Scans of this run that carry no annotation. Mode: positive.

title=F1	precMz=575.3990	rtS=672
m/z | Intensity
168.874 | 7
177.164 | 7
232.975 | 8
237.076 | 7
278.297 | 7
290.956 | 7
317.110 | 7
351.196 | 8
503.316 | 11
575.397 | 100

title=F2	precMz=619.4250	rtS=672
m/z | Intensity
382.786 | 18
397.929 | 15
515.067 | 15
536.944 | 23
545.320 | 24
566.386 | 18
573.156 | 17
619.418 | 100

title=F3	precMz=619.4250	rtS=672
m/z | Intensity
173.102 | 71
224.886 | 100
238.845 | 57
305.122 | 57
316.074 | 66
386.186 | 60
530.104 | 63
580.348 | 60
583.858 | 80
601.417 | 69

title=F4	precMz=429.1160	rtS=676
m/z | Intensity
135.041 | 56
140.067 | 79
254.216 | 56
317.146 | 76
336.229 | 76
353.156 | 62
389.129 | 100
402.289 | 71

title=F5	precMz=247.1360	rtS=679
m/z | Intensity
81.078 | 11
88.953 | 6
107.087 | 8
124.087 | 100
148.078 | 8
163.043 | 6
166.127 | 5
192.111 | 13
205.098 | 5
220.136 | 7

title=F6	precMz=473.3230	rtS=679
m/z | Intensity
96.931 | 100
107.964 | 48
123.119 | 77
139.092 | 65
165.092 | 68
244.010 | 57
246.879 | 45
259.123 | 65
319.158 | 52
429.211 | 60

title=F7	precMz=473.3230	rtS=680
m/z | Intensity
162.076 | 53
224.885 | 76
303.017 | 100
305.160 | 65
335.138 | 65
351.129 | 56
355.975 | 62
357.153 | 74
390.967 | 59
428.221 | 59

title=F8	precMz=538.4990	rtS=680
m/z | Intensity
107.973 | 19
180.952 | 15
230.253 | 28
256.261 | 54
256.270 | 100
283.178 | 11
309.279 | 64
309.291 | 21
310.284 | 40
355.184 | 22

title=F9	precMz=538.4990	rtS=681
m/z | Intensity
175.100 | 12
256.267 | 100
257.268 | 14
309.270 | 21
309.286 | 22
310.287 | 24
360.939 | 13
367.198 | 13
427.365 | 17
538.496 | 54

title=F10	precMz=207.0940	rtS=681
m/z | Intensity
83.060 | 9
83.066 | 15
84.960 | 100
98.960 | 22
124.086 | 22
124.970 | 38
136.987 | 7
148.088 | 29
165.110 | 10
165.117 | 9

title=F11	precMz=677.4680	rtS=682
m/z | Intensity
205.104 | 86
333.922 | 100
396.151 | 69
415.073 | 83
436.721 | 66

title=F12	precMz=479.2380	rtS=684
m/z | Intensity
156.054 | 100
156.062 | 41
157.060 | 27
183.083 | 16
205.036 | 18
317.156 | 36
318.157 | 34
318.171 | 26
319.167 | 50
367.154 | 20

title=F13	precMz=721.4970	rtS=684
m/z | Intensity
146.982 | 2
311.899 | 3
486.966 | 2
521.130 | 3
598.897 | 2
599.959 | 3
721.504 | 100

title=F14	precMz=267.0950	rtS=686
m/z | Intensity
83.083 | 7
95.086 | 14
98.982 | 100
121.085 | 8
141.997 | 11
163.076 | 12
168.056 | 12
177.087 | 8
226.254 | 7
238.162 | 16

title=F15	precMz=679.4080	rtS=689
m/z | Intensity
159.041 | 4
409.108 | 2
500.865 | 2
516.925 | 2
519.909 | 3
557.389 | 6
592.072 | 3
593.384 | 3
679.416 | 100

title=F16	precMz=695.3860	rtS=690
m/z | Intensity
99.983 | 71
188.139 | 82
285.057 | 89
493.325 | 86
509.955 | 75
604.686 | 82
604.865 | 75
612.157 | 100
613.938 | 71
678.470 | 86

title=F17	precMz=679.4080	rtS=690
m/z | Intensity
270.981 | 63
315.782 | 76
351.264 | 55
353.927 | 76
385.096 | 82
441.150 | 82
483.787 | 66
484.109 | 100
525.871 | 74
634.996 | 55

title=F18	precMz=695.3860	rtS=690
m/z | Intensity
115.044 | 5
440.955 | 16
469.364 | 6
496.945 | 6
564.146 | 7
603.740 | 5
651.342 | 6
695.389 | 100

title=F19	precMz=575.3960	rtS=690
m/z | Intensity
107.967 | 60
191.097 | 70
200.979 | 80
206.891 | 60
231.009 | 73
307.907 | 67
319.228 | 63
350.104 | 80
419.248 | 100
535.453 | 100

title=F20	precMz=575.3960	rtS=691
m/z | Intensity
235.134 | 5
312.971 | 6
530.014 | 4
540.341 | 5
564.518 | 5
575.402 | 100

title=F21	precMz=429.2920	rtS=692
m/z | Intensity
120.040 | 80
172.996 | 100
179.054 | 41
259.127 | 41
263.144 | 45
282.109 | 47
301.176 | 41
359.130 | 55
388.281 | 92
412.318 | 80

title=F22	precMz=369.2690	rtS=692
m/z | Intensity
80.948 | 44
125.020 | 46
137.058 | 83
141.083 | 32
179.098 | 35
221.120 | 100
249.139 | 38
256.837 | 33
327.088 | 37
330.096 | 33

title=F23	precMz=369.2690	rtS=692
m/z | Intensity
123.042 | 62
159.010 | 62
159.082 | 64
165.084 | 100
193.122 | 77
194.136 | 59
205.124 | 62
242.109 | 64
291.188 | 59
327.086 | 62

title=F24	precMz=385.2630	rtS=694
m/z | Intensity
122.945 | 33
137.059 | 49
168.997 | 37
179.068 | 30
184.972 | 31
193.079 | 30
211.139 | 100
224.072 | 36
303.207 | 37
345.242 | 28

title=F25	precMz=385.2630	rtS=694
m/z | Intensity
180.893 | 86
193.128 | 71
205.115 | 79
223.121 | 86
261.033 | 68
279.193 | 100
294.170 | 96
304.228 | 79
368.223 | 75
378.144 | 89

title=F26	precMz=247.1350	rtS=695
m/z | Intensity
93.063 | 3
107.060 | 3
107.075 | 3
124.081 | 23
124.089 | 100
148.090 | 28
149.129 | 4
149.139 | 3
164.931 | 10
206.188 | 4

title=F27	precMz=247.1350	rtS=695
m/z | Intensity
79.058 | 3
83.060 | 6
107.085 | 3
124.086 | 100
124.098 | 22
124.995 | 4
125.096 | 9
148.089 | 20
150.131 | 3
165.114 | 4

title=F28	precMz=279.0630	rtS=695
m/z | Intensity
173.051 | 3
201.046 | 100
202.053 | 8

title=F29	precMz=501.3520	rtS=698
m/z | Intensity
135.071 | 31
232.790 | 42
262.937 | 31
273.145 | 100
295.174 | 75
295.197 | 57
420.815 | 31
472.995 | 55
483.253 | 37
484.393 | 46

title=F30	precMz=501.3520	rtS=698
m/z | Intensity
90.977 | 100
255.078 | 68
331.129 | 75
333.758 | 86
339.132 | 79
344.931 | 71
359.156 | 82
379.799 | 64
383.207 | 75
461.233 | 86

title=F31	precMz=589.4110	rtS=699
m/z | Intensity
136.961 | 53
177.112 | 61
277.258 | 56
293.251 | 56
389.207 | 100
425.950 | 53
478.086 | 50
508.938 | 50
578.320 | 53

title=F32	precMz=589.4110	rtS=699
m/z | Intensity
175.107 | 62
296.293 | 59
376.074 | 81
396.940 | 62
423.251 | 62
436.313 | 100
443.163 | 69
463.182 | 78

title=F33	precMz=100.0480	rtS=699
m/z | Intensity
55.051 | 10
58.028 | 46
58.033 | 100
58.064 | 9
69.037 | 29
80.055 | 9
82.062 | 36
82.070 | 10
98.060 | 38
98.068 | 15

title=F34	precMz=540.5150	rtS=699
m/z | Intensity
70.062 | 7
133.085 | 14
140.071 | 11
256.267 | 100
257.275 | 11
283.271 | 29
284.294 | 14
311.302 | 54
365.957 | 8
499.725 | 11

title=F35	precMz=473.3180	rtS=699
m/z | Intensity
267.082 | 37
275.149 | 34
313.954 | 32
357.153 | 50
362.856 | 48
399.253 | 46
433.291 | 32
446.245 | 74
447.257 | 43
473.318 | 100

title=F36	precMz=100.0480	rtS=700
m/z | Intensity
58.026 | 67
58.032 | 100
59.037 | 27
69.036 | 85
70.067 | 19
80.047 | 23
82.061 | 73
82.984 | 37
98.053 | 32
98.059 | 49

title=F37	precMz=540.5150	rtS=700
m/z | Intensity
133.093 | 27
156.190 | 33
177.111 | 33
256.261 | 99
257.252 | 32
311.298 | 100
312.310 | 33
345.020 | 20
352.826 | 25
461.332 | 21

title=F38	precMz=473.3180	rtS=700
m/z | Intensity
133.085 | 50
134.077 | 37
141.064 | 50
147.042 | 41
241.196 | 33
250.153 | 50
276.059 | 39
293.098 | 59
311.052 | 100
415.062 | 80

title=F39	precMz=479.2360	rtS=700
m/z | Intensity
156.057 | 23
157.059 | 10
205.034 | 6
206.046 | 10
283.013 | 5
317.153 | 14
318.164 | 100
367.136 | 23
368.125 | 4
370.755 | 5

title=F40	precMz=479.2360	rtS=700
m/z | Intensity
156.054 | 51
156.063 | 13
157.062 | 25
183.081 | 19
205.031 | 10
317.152 | 20
318.167 | 100
319.166 | 36
366.126 | 11
367.142 | 21

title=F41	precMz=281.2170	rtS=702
m/z | Intensity
79.053 | 10
85.029 | 100
86.034 | 7
93.069 | 8
95.090 | 12
107.089 | 11
113.065 | 6
134.095 | 6
135.128 | 8
202.057 | 7

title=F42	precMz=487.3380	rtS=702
m/z | Intensity
90.978 | 78
216.077 | 78
361.017 | 87
448.888 | 83
469.226 | 87
478.726 | 100

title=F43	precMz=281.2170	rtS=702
m/z | Intensity
85.026 | 65
85.032 | 100
86.034 | 9
91.057 | 12
93.066 | 13
95.092 | 18
97.101 | 9
121.099 | 17
134.097 | 9
203.053 | 8

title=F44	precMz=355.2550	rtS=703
m/z | Intensity
163.146 | 50
164.880 | 100
212.880 | 46
219.007 | 46
255.030 | 48
255.871 | 40
263.002 | 46
272.889 | 58
315.201 | 54
315.252 | 40

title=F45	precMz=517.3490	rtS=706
m/z | Intensity
165.920 | 39
176.083 | 100
247.031 | 41
276.921 | 36
296.991 | 76
311.042 | 42
318.801 | 34
343.221 | 34
390.922 | 51
500.759 | 39

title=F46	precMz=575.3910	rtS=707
m/z | Intensity
174.151 | 61
238.990 | 55
269.866 | 55
320.774 | 55
384.219 | 55
389.963 | 79
474.344 | 73
535.390 | 100
558.033 | 58
558.253 | 73

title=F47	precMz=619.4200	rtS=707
m/z | Intensity
96.086 | 71
226.880 | 75
291.193 | 86
360.761 | 64
363.893 | 86
451.258 | 68
452.835 | 71
486.920 | 100
579.334 | 68
617.356 | 64

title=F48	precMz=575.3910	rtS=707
m/z | Intensity
109.105 | 9
117.957 | 14
159.003 | 10
208.017 | 9
218.914 | 10
363.801 | 18
391.243 | 12
430.883 | 11
535.013 | 14
575.393 | 100

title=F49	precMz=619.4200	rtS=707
m/z | Intensity
192.002 | 43
216.981 | 41
266.968 | 74
314.982 | 52
355.201 | 100
437.004 | 46
441.122 | 52
444.179 | 52
451.093 | 48
574.366 | 61

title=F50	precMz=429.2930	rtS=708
m/z | Intensity
107.972 | 100
155.105 | 78
199.066 | 67
208.053 | 67
208.960 | 93
211.073 | 81
256.257 | 67
330.803 | 74
411.336 | 70

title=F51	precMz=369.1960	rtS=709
m/z | Intensity
107.968 | 59
165.123 | 47
183.009 | 100
227.976 | 47
235.136 | 60
282.077 | 48
291.182 | 60
296.141 | 48
335.212 | 47
351.033 | 47

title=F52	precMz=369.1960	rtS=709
m/z | Intensity
123.046 | 43
157.108 | 90
193.075 | 80
221.111 | 53
221.118 | 80
234.169 | 60
239.092 | 58
253.150 | 100
260.141 | 53
282.874 | 73

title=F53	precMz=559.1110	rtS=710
m/z | Intensity
259.088 | 75
274.982 | 75
294.965 | 69
302.083 | 94
325.291 | 88
329.172 | 69
374.858 | 72
386.192 | 100
467.091 | 75
549.749 | 78

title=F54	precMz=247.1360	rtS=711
m/z | Intensity
79.060 | 5
107.062 | 7
124.087 | 100
124.954 | 5
125.089 | 9
148.088 | 9
190.998 | 9
201.057 | 5
207.029 | 18
207.037 | 15

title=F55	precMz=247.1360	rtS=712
m/z | Intensity
124.087 | 100
125.085 | 8
125.094 | 6
148.084 | 3
148.090 | 7
165.118 | 5
176.056 | 5
191.008 | 12
207.031 | 40
207.043 | 14

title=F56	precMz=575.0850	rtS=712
m/z | Intensity
110.960 | 46
131.046 | 52
142.932 | 46
205.084 | 50
265.108 | 78
305.130 | 100
319.101 | 52
384.079 | 56
457.923 | 43
481.220 | 43

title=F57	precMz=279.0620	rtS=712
m/z | Intensity
173.049 | 2
173.058 | 2
201.047 | 100
202.052 | 11

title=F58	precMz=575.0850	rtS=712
m/z | Intensity
218.924 | 92
231.095 | 34
242.966 | 100
254.834 | 34
304.883 | 34
382.906 | 32
453.796 | 37
504.278 | 39
557.416 | 63
558.003 | 32

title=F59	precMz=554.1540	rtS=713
m/z | Intensity
207.030 | 5
223.064 | 46
266.997 | 10
267.013 | 7
281.051 | 16
281.065 | 7
355.070 | 100
356.070 | 17
371.101 | 8
372.103 | 7

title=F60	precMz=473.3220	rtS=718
m/z | Intensity
109.973 | 88
187.104 | 62
257.195 | 100
386.349 | 62
446.242 | 84

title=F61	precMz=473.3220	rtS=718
m/z | Intensity
158.956 | 82
182.971 | 59
207.216 | 74
217.050 | 74
217.119 | 59
231.058 | 65
306.133 | 100
386.920 | 71
387.198 | 71
446.234 | 68

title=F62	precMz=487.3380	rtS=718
m/z | Intensity
175.031 | 34
178.161 | 48
313.195 | 36
315.173 | 52
315.816 | 34
434.067 | 36
459.301 | 38
471.797 | 34
482.089 | 43
485.357 | 100

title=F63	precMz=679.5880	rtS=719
m/z | Intensity
345.770 | 5
352.283 | 8
361.196 | 4
365.320 | 18
383.345 | 21
384.320 | 12
453.247 | 4
566.969 | 7
567.269 | 5
679.598 | 100

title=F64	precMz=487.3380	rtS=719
m/z | Intensity
233.063 | 100
302.809 | 43
355.175 | 47
362.371 | 49
384.209 | 43
387.815 | 43
433.312 | 51
441.210 | 61

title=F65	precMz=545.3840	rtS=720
m/z | Intensity
147.008 | 86
229.111 | 45
315.196 | 50
416.264 | 45
421.275 | 57
430.867 | 48
453.062 | 45
460.961 | 100
465.278 | 50
534.262 | 43

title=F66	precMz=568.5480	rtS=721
m/z | Intensity
137.096 | 21
228.238 | 49
251.015 | 21
284.288 | 46
309.254 | 25
312.331 | 100
340.325 | 21
371.159 | 35
486.976 | 22
529.172 | 27

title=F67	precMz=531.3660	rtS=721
m/z | Intensity
197.027 | 60
205.121 | 43
314.982 | 30
365.276 | 40
416.167 | 68
426.225 | 100
471.072 | 33
491.313 | 32
491.331 | 35

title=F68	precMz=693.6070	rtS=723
m/z | Intensity
116.106 | 16
249.160 | 20
397.352 | 22
423.133 | 43
436.778 | 16
594.403 | 26
623.164 | 17
676.592 | 16
679.206 | 22
693.605 | 100

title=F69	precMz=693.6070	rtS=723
m/z | Intensity
217.047 | 5
305.171 | 13
398.353 | 7
416.368 | 9
448.270 | 11
521.632 | 8
558.055 | 6
610.175 | 6
680.462 | 5
693.613 | 100

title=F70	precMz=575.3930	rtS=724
m/z | Intensity
80.943 | 35
263.057 | 43
263.239 | 70
301.103 | 35
307.093 | 35
319.059 | 100
333.129 | 35
366.923 | 48
446.305 | 46
480.929 | 39

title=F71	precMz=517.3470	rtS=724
m/z | Intensity
130.035 | 40
145.028 | 38
159.056 | 40
202.055 | 45
219.035 | 100
335.174 | 40
381.291 | 32
418.255 | 42
429.081 | 35
450.250 | 33

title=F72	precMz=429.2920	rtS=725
m/z | Intensity
90.977 | 51
158.965 | 69
221.140 | 57
241.081 | 63
249.146 | 63
301.086 | 51
305.978 | 100
345.247 | 54
384.197 | 54
399.813 | 63

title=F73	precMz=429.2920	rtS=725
m/z | Intensity
80.947 | 18
119.008 | 24
145.004 | 27
169.054 | 35
229.055 | 17
304.089 | 24
339.102 | 18
388.160 | 100
388.329 | 20
412.189 | 18

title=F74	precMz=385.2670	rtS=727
m/z | Intensity
111.009 | 57
159.005 | 74
181.110 | 57
202.965 | 51
217.106 | 83
223.100 | 71
234.034 | 71
245.082 | 51
295.209 | 100
368.268 | 63

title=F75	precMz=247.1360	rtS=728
m/z | Intensity
79.057 | 5
83.059 | 10
107.063 | 15
124.086 | 100
124.097 | 15
148.082 | 4
148.089 | 12
162.093 | 4
165.117 | 4
207.027 | 9

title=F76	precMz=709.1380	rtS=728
m/z | Intensity
106.952 | 4
454.012 | 3
479.997 | 3
618.008 | 2
663.448 | 2
709.148 | 100

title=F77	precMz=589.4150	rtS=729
m/z | Intensity
176.983 | 41
183.890 | 49
201.096 | 51
243.924 | 37
284.036 | 41
304.984 | 100
327.027 | 41
357.148 | 49
458.060 | 41
475.863 | 39

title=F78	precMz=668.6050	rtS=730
m/z | Intensity
226.953 | 14
283.264 | 100
283.276 | 24
284.259 | 8
311.299 | 83
312.300 | 11
391.157 | 8
415.218 | 9
447.151 | 9
646.407 | 9

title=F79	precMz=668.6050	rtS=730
m/z | Intensity
222.056 | 8
269.253 | 8
283.258 | 100
284.259 | 15
284.269 | 24
311.293 | 78
311.305 | 20
358.330 | 14
433.092 | 7
597.403 | 10

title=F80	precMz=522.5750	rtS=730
m/z | Intensity
256.111 | 43
259.125 | 43
288.170 | 94
344.855 | 100
376.119 | 43
402.254 | 66
403.738 | 60
422.091 | 64
439.385 | 49
495.306 | 62

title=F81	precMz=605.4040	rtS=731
m/z | Intensity
305.162 | 77
339.201 | 77
395.886 | 92
415.281 | 77
520.233 | 77
522.964 | 81
531.464 | 96
546.268 | 100
565.300 | 88
582.384 | 77

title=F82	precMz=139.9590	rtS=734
m/z | Intensity
80.973 | 11
80.979 | 14
98.963 | 16
98.985 | 12
98.991 | 14
100.077 | 100

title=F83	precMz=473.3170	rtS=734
m/z | Intensity
133.069 | 77
150.103 | 74
175.040 | 77
203.176 | 100
344.955 | 68
362.177 | 61
394.176 | 58
412.228 | 77
437.332 | 77
445.284 | 68

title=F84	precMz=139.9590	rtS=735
m/z | Intensity
57.936 | 7
69.032 | 5
80.969 | 10
80.975 | 17
80.980 | 18
98.964 | 6
100.075 | 100
100.081 | 38
115.043 | 7

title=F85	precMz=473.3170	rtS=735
m/z | Intensity
138.053 | 43
237.115 | 54
296.932 | 36
330.964 | 40
333.116 | 37
352.189 | 67
389.437 | 31
400.125 | 29
431.351 | 29
473.311 | 100

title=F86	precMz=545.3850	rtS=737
m/z | Intensity
80.947 | 33
164.937 | 95
195.064 | 47
216.923 | 33
232.075 | 35
255.830 | 37
279.106 | 30
335.184 | 35
342.814 | 100
437.828 | 33

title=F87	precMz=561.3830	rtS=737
m/z | Intensity
180.912 | 20
247.119 | 16
247.136 | 16
249.120 | 39
330.129 | 16
340.969 | 20
389.842 | 26
408.906 | 20
544.330 | 17
561.375 | 100

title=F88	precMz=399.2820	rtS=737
m/z | Intensity
164.931 | 21
180.903 | 25
192.104 | 28
207.094 | 23
215.150 | 26
217.109 | 39
233.087 | 100
269.099 | 23
315.168 | 26
316.154 | 26

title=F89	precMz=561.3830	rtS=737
m/z | Intensity
98.986 | 39
161.141 | 100
231.007 | 32
252.157 | 30
267.154 | 62
275.132 | 38
327.825 | 34
355.260 | 27
449.218 | 28
544.132 | 35

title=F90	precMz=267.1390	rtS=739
m/z | Intensity
80.966 | 7
83.055 | 13
91.056 | 25
98.976 | 20
98.985 | 100
98.990 | 56
107.042 | 6
108.963 | 7
185.085 | 7
240.144 | 10

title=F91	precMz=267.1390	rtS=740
m/z | Intensity
80.976 | 16
95.085 | 5
98.985 | 100
109.106 | 5
137.065 | 9
166.082 | 10
211.125 | 4
223.978 | 3
224.110 | 3
227.164 | 3

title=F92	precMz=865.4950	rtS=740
m/z | Intensity
342.985 | 2
533.866 | 5
786.588 | 2
808.589 | 2
862.966 | 2
865.497 | 100

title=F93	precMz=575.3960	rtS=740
m/z | Intensity
107.085 | 22
137.063 | 100
235.884 | 24
316.895 | 22
360.907 | 30
460.202 | 22
465.181 | 23
477.236 | 87
491.229 | 29
548.328 | 28

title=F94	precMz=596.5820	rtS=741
m/z | Intensity
170.960 | 21
275.123 | 21
283.270 | 100
284.276 | 22
312.335 | 18
313.349 | 41
320.233 | 21
340.354 | 63
341.342 | 18
388.297 | 22

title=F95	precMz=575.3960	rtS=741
m/z | Intensity
143.087 | 8
157.094 | 8
189.160 | 10
205.110 | 14
249.994 | 8
272.914 | 8
290.948 | 8
419.280 | 8
563.517 | 8
575.403 | 100

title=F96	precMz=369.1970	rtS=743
m/z | Intensity
125.023 | 58
148.093 | 37
151.043 | 100
165.097 | 64
179.116 | 59
193.083 | 35
203.149 | 64
207.110 | 35
267.110 | 60
291.142 | 40

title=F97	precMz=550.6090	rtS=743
m/z | Intensity
110.101 | 61
153.161 | 58
184.893 | 81
242.838 | 64
251.084 | 58
253.176 | 56
279.153 | 58
325.105 | 64
489.451 | 61
540.276 | 100

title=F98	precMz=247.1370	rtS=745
m/z | Intensity
77.040 | 6
107.058 | 10
124.087 | 100
125.085 | 7
138.000 | 3
148.091 | 20
149.087 | 3
149.097 | 3
176.147 | 13
218.094 | 3

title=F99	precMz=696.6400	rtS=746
m/z | Intensity
159.115 | 6
244.734 | 6
249.153 | 8
311.298 | 100
312.294 | 19
333.192 | 7
369.246 | 5
470.751 | 6
473.301 | 7
655.960 | 6

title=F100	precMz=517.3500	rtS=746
m/z | Intensity
96.082 | 22
276.908 | 20
285.180 | 26
305.204 | 32
336.135 | 27
376.261 | 26
399.228 | 22
436.986 | 43
498.085 | 21
517.353 | 100

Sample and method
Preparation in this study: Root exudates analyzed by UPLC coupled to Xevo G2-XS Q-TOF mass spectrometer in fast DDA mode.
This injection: run type: pooled QC
Data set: CoverCrop RootExudates LCMS/MS DDA
Tags: cover crops
